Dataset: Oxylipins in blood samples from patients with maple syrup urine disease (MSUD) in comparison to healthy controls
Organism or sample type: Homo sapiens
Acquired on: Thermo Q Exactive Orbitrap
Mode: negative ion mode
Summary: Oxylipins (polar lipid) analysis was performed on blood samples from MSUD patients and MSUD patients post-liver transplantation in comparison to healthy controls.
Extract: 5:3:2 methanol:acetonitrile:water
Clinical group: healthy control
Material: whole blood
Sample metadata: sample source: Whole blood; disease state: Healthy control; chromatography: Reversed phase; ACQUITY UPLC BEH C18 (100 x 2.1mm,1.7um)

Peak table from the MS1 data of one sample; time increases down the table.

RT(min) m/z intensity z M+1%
2.04 211.108 1.4e5 - -
2.05 137.023 2.5e5 - -
2.05 406.164 1.2e5 - -
2.05 590.193 1.0e5 - -
2.06 456.179 6.7e5 1 21
2.06 550.245 1.3e5 - -
2.06 592.217 9.6e4 - -
2.06 570.262 9.2e4 - -
2.06 343.140 7.2e5 1 17
2.06 243.124 6.6e5 1 12
2.06 514.186 5.2e5 1 25
2.06 560.101 5.0e5 - -
2.06 460.210 3.8e5 - -
2.06 516.095 2.9e5 - -
2.06 528.151 2.7e5 - -
2.06 517.094 2.6e5 - -
2.06 710.351 2.4e5 2 59
2.06 498.132 2.4e5 - -
2.06 509.539 2.2e5 - -
2.06 604.254 2.1e5 - -
2.06 307.080 2.0e5 - -
2.06 726.135 1.8e5 - -
2.06 333.111 1.7e5 - -
2.06 580.127 1.6e5 - -
2.06 545.132 1.4e5 - -
2.06 518.135 1.3e5 - -
2.06 518.091 1.3e5 - -
2.06 532.163 1.3e5 - -
2.06 540.118 1.1e5 - -
2.06 135.044 1.0e5 - -
2.06 412.175 9.3e4 - -
2.07 463.174 5.1e5 - -
2.07 272.089 4.0e5 - -
2.07 134.893 2.9e5 - -
2.07 249.080 2.9e5 - -
2.07 571.265 1.7e5 - -
2.07 271.050 1.3e5 - -
2.07 232.059 1.1e5 - -
2.07 136.892 1.1e5 - -
2.07 748.119 1.1e5 - -
